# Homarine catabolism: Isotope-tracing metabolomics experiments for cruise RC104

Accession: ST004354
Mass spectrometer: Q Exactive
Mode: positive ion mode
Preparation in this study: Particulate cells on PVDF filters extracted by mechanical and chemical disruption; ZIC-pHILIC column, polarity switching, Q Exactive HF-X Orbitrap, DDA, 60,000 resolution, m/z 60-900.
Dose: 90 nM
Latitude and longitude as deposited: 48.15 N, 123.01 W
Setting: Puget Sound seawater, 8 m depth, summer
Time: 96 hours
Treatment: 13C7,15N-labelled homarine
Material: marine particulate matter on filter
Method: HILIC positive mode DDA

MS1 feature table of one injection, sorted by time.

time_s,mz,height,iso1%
489,217.1181,1.5e4,-
489,107.9670,1.3e4,-
491,118.2057,2.4e4,-
491,283.1285,1.0e4,-
492,154.0441,5.0e4,-
492,69.0454,2.8e4,-
492,121.0898,2.0e4,-
492,137.9837,1.9e4,-
492,239.1419,1.5e4,-
493,111.0555,1.6e4,-
493,141.1133,1.5e4,-
493,384.3577,1.4e4,-
493,111.0442,1.3e4,-
493,78.9562,1.0e4,-
493,87.0557,1.0e4,-
493,235.0800,8.3e3,-
495,118.4191,8.1e4,-
495,291.0695,6.2e4,-
495,191.1105,2.4e4,-
495,244.1176,2.3e4,-
495,307.0435,2.1e4,-
495,192.0616,1.4e4,-
496,218.1385,6.7e4,-
496,86.0605,5.7e4,-
496,137.1153,3.4e4,-
496,159.0915,3.1e4,-
496,156.9905,1.9e4,-
496,152.0704,1.8e4,-
496,195.0877,1.5e4,-
496,165.1465,1.5e4,-
496,492.3232,1.3e4,-
496,172.1524,1.3e4,-
496,220.1177,1.2e4,-
496,243.2064,1.1e4,-
496,151.0615,9.9e3,-
496,106.9717,7.9e3,-
497,144.9273,1.9e4,-
497,163.0327,1.7e4,-
497,359.2394,1.5e4,-
497,285.1997,1.5e4,-
497,260.1504,1.4e4,-
497,536.1647,1.0e4,-
497,168.0687,1.0e4,-
497,315.1487,9.5e3,-
497,228.9600,9.2e3,-
497,108.0685,8.3e3,-
497,123.0070,8.0e3,-
499,188.0704,5.0e4,-
499,160.1079,4.3e4,-
499,128.0706,2.1e4,-
499,130.0611,1.2e4,-
499,118.1227,1.2e4,-
499,312.9997,8.5e3,-
499,315.1578,8.1e3,-
500,275.0906,1.8e4,-
500,123.0206,1.4e4,-
501,205.0969,6.3e4,-
501,138.4749,3.2e4,-
501,138.1401,2.3e4,-
501,162.0759,1.9e4,-
501,274.0566,1.2e4,-
501,276.1550,1.1e4,-
501,137.9034,1.1e4,-
503,122.0064,5.3e4,-
503,201.0248,2.2e4,-
503,161.1071,2.1e4,-
503,93.0577,1.8e4,-
503,248.1489,1.5e4,-
503,134.0810,1.1e4,-
503,153.0505,1.1e4,-
503,156.1017,8.4e3,-
503,393.2237,8.3e3,-
503,209.0517,7.9e3,-
503,68.0501,7.8e3,-
504,128.9534,6.5e4,-
504,102.1280,4.3e4,-
504,137.6361,3.7e4,33
504,120.9722,2.8e4,-
504,181.0306,2.8e4,-
504,182.1538,1.5e4,-
504,234.1849,1.3e4,-
504,208.1000,1.3e4,-
504,92.0499,1.2e4,-
504,270.1478,1.1e4,-
504,134.0963,9.9e3,-
504,303.1657,9.2e3,-
504,348.1415,8.8e3,-
504,158.9859,8.2e3,-
506,94.5458,4.7e4,-
506,199.1048,3.0e4,-
506,179.1621,1.0e4,-
506,148.0391,9.8e3,-
507,139.0724,2.2e4,-
507,133.0759,2.0e4,-
507,110.0602,1.8e4,-
507,158.1650,1.7e4,-
507,197.0082,1.7e4,-
507,336.3254,1.3e4,-
507,487.1776,8.8e3,-
507,138.2057,8.0e3,-
509,267.1546,2.8e4,-
509,138.0849,2.7e4,-
509,138.0255,2.2e4,-
509,244.0788,1.5e4,-
509,186.1122,9.9e3,-
509,226.9459,8.7e3,-
509,198.1123,7.8e3,-
510,176.1279,2.6e4,-
510,134.0811,2.3e4,-
510,213.1231,1.4e4,-
510,104.0372,1.0e4,-
510,98.0603,8.8e3,-
510,213.0938,8.4e3,-
511,266.0743,3.3e4,-
511,126.8952,3.2e4,-
511,258.1080,1.8e4,-
511,187.0364,1.2e4,-
511,288.8614,1.1e4,-
513,149.0232,6.4e4,-
513,301.1389,4.9e4,16
513,277.1987,4.7e4,-
513,159.0763,3.8e4,-
513,84.0578,3.1e4,-
513,124.8973,3.1e4,-
513,93.0451,2.9e4,-
513,95.0494,1.9e4,-
513,211.1075,1.6e4,-
513,121.0397,1.6e4,-
514,158.0810,6.4e4,13
514,333.1649,1.5e4,-
514,137.9695,1.3e4,-
514,142.8690,8.6e3,-
514,216.0947,7.9e3,-
514,186.1963,7.7e3,-
515,216.0977,2.1e4,-
515,176.1045,1.6e4,-
515,172.1329,9.7e3,-
515,328.1596,8.7e3,-
515,108.0684,7.9e3,-
517,222.0969,5.7e4,-
517,102.0916,3.8e4,-
517,128.0706,3.7e4,-
517,317.1338,3.0e4,-
517,146.1285,1.1e4,-
517,229.1988,9.8e3,-
517,511.7480,9.3e3,-
517,612.6963,9.1e3,-
517,137.0266,8.7e3,-
518,397.7562,2.3e4,-
518,161.0959,2.3e4,-
518,324.0585,1.9e4,-
518,399.7540,1.8e4,-
518,248.9902,1.4e4,-
518,205.0898,1.2e4,-
518,317.8427,1.0e4,-
519,100.0396,3.6e4,-
519,113.0477,3.1e4,-
519,395.7583,1.8e4,-
519,601.7468,1.4e4,-
519,223.0962,1.3e4,-
519,308.8914,1.2e4,-
519,215.0886,1.1e4,-
519,314.8852,1.1e4,-
519,438.7828,1.0e4,-
519,315.8448,9.2e3,-
521,116.9846,4.8e4,-
521,114.9866,4.7e4,-
521,605.7433,4.5e4,-
521,607.7410,3.2e4,-
521,603.7452,3.0e4,-
521,245.0895,2.4e4,-
521,153.0530,2.2e4,-
521,341.8300,1.6e4,-
521,339.8322,1.4e4,-
521,506.7925,1.4e4,-
521,610.6983,1.3e4,-
521,131.1178,1.1e4,-
521,76.0762,1.0e4,-
521,510.7885,9.7e3,-
521,213.0942,8.8e3,-
521,440.7807,8.1e3,-
522,172.1159,5.6e4,-
522,241.9596,4.1e4,-
522,312.8872,4.0e4,-
522,310.8894,3.8e4,-
522,285.9040,2.4e4,-
522,229.9776,2.4e4,-
522,281.9082,1.9e4,-
522,508.7907,1.8e4,-
522,299.8835,1.7e4,-
522,186.0421,1.1e4,-
522,149.0937,1.0e4,-
522,246.9923,1.0e4,-
522,504.7944,9.9e3,-
522,202.9662,9.9e3,-
522,143.1128,8.3e3,-
524,243.9577,4.8e4,-
524,283.9061,4.7e4,-
524,185.0919,2.5e4,-
524,609.7390,1.3e4,-
524,182.0922,1.3e4,-
524,175.1156,1.1e4,-
524,142.1225,8.6e3,-
525,176.0915,5.7e4,15
525,170.1173,2.1e4,-
525,141.1384,1.3e4,-
525,172.0966,1.2e4,-
525,190.0497,9.0e3,-
525,126.0547,9.0e3,-
525,159.0649,8.1e3,-
525,301.8815,7.9e3,-
525,231.1700,7.9e3,-
526,221.0838,3.1e4,-
526,105.0678,2.3e4,-
526,198.1120,1.3e4,-
526,208.1694,1.0e4,-
526,220.1693,7.8e3,-
528,163.1093,3.4e4,20
528,197.0394,2.9e4,-
528,220.1329,2.3e4,-
528,198.9740,1.9e4,-
528,114.1108,1.0e4,-
528,297.8856,9.6e3,-
528,319.9139,8.5e3,-
528,242.8796,7.9e3,-
529,94.5458,5.5e4,-
529,176.9921,5.2e4,-
529,259.0324,3.3e4,-
529,182.0783,2.7e4,-
529,232.9874,1.9e4,-
529,240.1420,1.8e4,-
529,95.0493,1.6e4,-
529,166.1256,1.4e4,-
529,241.1655,1.4e4,-
529,218.0186,1.1e4,-
529,197.1282,1.1e4,-
529,226.1799,1.0e4,-
529,193.1333,9.0e3,-
529,392.2868,8.4e3,-
530,140.0374,4.5e4,-
530,186.0758,4.1e4,-
530,274.2736,1.6e4,-
530,206.1385,1.3e4,-
530,275.0099,1.1e4,-
530,395.1414,1.0e4,-
530,167.1226,9.5e3,-
530,145.0987,9.4e3,-
531,200.0680,5.7e4,-
531,196.0367,3.7e4,-
531,84.0578,2.8e4,-
531,146.0922,1.3e4,-
531,117.0660,1.3e4,-
531,213.0939,1.1e4,-
531,195.1214,1.0e4,-
531,123.0487,9.4e3,-
531,235.2129,8.0e3,-
533,153.0405,4.1e4,-
533,110.0350,2.7e4,-
533,60.0580,1.7e4,-
533,255.1194,1.3e4,-
533,121.3765,1.2e4,-
533,190.0124,1.2e4,-
533,84.0449,1.1e4,-
533,213.1090,8.9e3,-
533,303.1056,8.7e3,-
533,150.0264,7.9e3,-
534,240.1622,6.3e4,-
534,135.0300,5.4e4,-
534,241.1591,4.7e4,-
534,294.2018,2.8e4,-
534,121.0069,1.8e4,-
534,217.0196,1.4e4,-
534,242.1627,1.4e4,-
534,170.0645,1.1e4,-
534,206.1021,1.0e4,-
534,265.1376,8.9e3,-
534,258.1308,8.5e3,-
534,261.1263,8.4e3,-
535,239.1589,5.0e4,-
535,340.1224,4.4e4,-
535,167.0674,3.7e4,-
535,179.0846,3.5e4,-
535,178.9983,3.3e4,-
535,262.1452,2.6e4,-
535,332.9883,1.5e4,-
535,120.9611,1.2e4,-
535,213.1264,1.2e4,-
535,318.9626,1.1e4,-
535,228.9837,1.0e4,-
535,172.1523,1.0e4,-
535,260.1235,9.1e3,-
535,224.0560,9.1e3,-
535,228.2066,8.7e3,-
535,158.9858,7.8e3,-
537,200.9802,4.5e4,-
537,84.0579,3.3e4,-
537,238.0931,2.4e4,-
537,216.0799,2.4e4,-
537,240.1561,2.0e4,-
537,183.0623,2.0e4,-
537,189.1595,1.5e4,-
537,106.0085,1.4e4,-
537,359.2394,1.1e4,-
537,222.1121,1.1e4,-
537,202.1071,1.0e4,-
537,111.0442,1.0e4,-
537,68.0501,8.4e3,-
538,184.9557,2.9e4,-
538,73.0847,2.3e4,-
538,188.1279,1.9e4,-
538,169.0720,1.6e4,-
538,312.1911,1.4e4,-
538,62.0191,1.2e4,-
538,339.1260,1.2e4,-
538,103.0215,1.2e4,-
538,289.1753,1.2e4,-
538,177.0868,1.1e4,-
539,173.0469,4.3e4,-
539,186.9536,2.8e4,-
539,121.3770,2.4e4,-
539,285.1997,1.5e4,-
539,202.9312,1.4e4,-
539,77.0425,1.2e4,-
539,95.0859,1.2e4,-
539,63.0641,1.1e4,-
539,224.1642,1.0e4,-
539,226.9857,1.0e4,-
539,215.0884,1.0e4,-
541,165.0578,6.5e4,-
541,130.0498,6.0e4,-
541,120.6880,2.4e4,-
541,220.1176,2.1e4,-
541,370.1547,1.6e4,-
541,177.0544,1.6e4,-
541,322.1868,1.2e4,-
541,61.0113,1.2e4,-
541,294.1806,1.1e4,-
541,137.9837,9.4e3,-
541,384.4023,7.9e3,-
542,165.0638,2.1e4,-
542,207.1701,1.3e4,-
542,91.0421,1.1e4,-
542,248.9902,9.7e3,-
543,173.0919,3.1e4,-
543,171.0762,2.6e4,-
543,226.1071,1.5e4,-
543,263.0058,1.2e4,-
543,115.0601,1.1e4,-
543,184.0442,1.1e4,-
543,222.1085,9.1e3,-
543,120.0906,9.0e3,-
543,187.1261,8.8e3,-
543,321.9200,8.5e3,-
543,213.0940,8.3e3,-
543,297.8857,7.7e3,-
545,129.1022,4.7e4,-
545,144.0784,4.0e4,-
545,199.0374,3.0e4,-
545,199.1803,1.5e4,-
545,157.0283,1.4e4,-
545,215.0886,1.3e4,-
545,341.8302,1.0e4,-
545,216.0935,8.8e3,-
545,355.3676,8.8e3,-
545,261.0080,8.6e3,-
545,238.1070,8.4e3,-
545,162.9843,7.9e3,-
546,222.1333,2.8e4,-
546,200.9332,1.1e4,-
546,140.9970,9.6e3,-
546,605.7427,8.3e3,-
548,143.0106,1.6e4,-
548,102.0553,1.3e4,-
548,138.0273,1.0e4,-
548,331.2335,1.0e4,-
548,192.1745,7.9e3,-
549,168.0654,2.3e4,-
549,188.1644,1.4e4,-
549,112.0871,8.0e3,-
550,84.0813,3.3e4,-
550,181.0306,2.9e4,-
550,228.1341,2.6e4,-
550,316.9648,8.7e3,-
550,203.1025,7.9e3,-
552,142.0516,4.6e4,-
552,140.0211,2.8e4,-
552,161.0959,2.5e4,-
552,95.0495,1.7e4,-
552,395.7583,1.3e4,-
552,288.8615,1.2e4,-
552,204.9642,1.0e4,-
552,163.0327,9.6e3,-
552,142.1225,8.7e3,-
553,182.0235,4.4e4,-
553,171.0489,4.1e4,-
553,384.3577,8.2e3,-
553,323.9179,8.2e3,-
553,215.1057,7.8e3,-
555,324.0587,1.8e4,-
555,303.1659,8.8e3,-
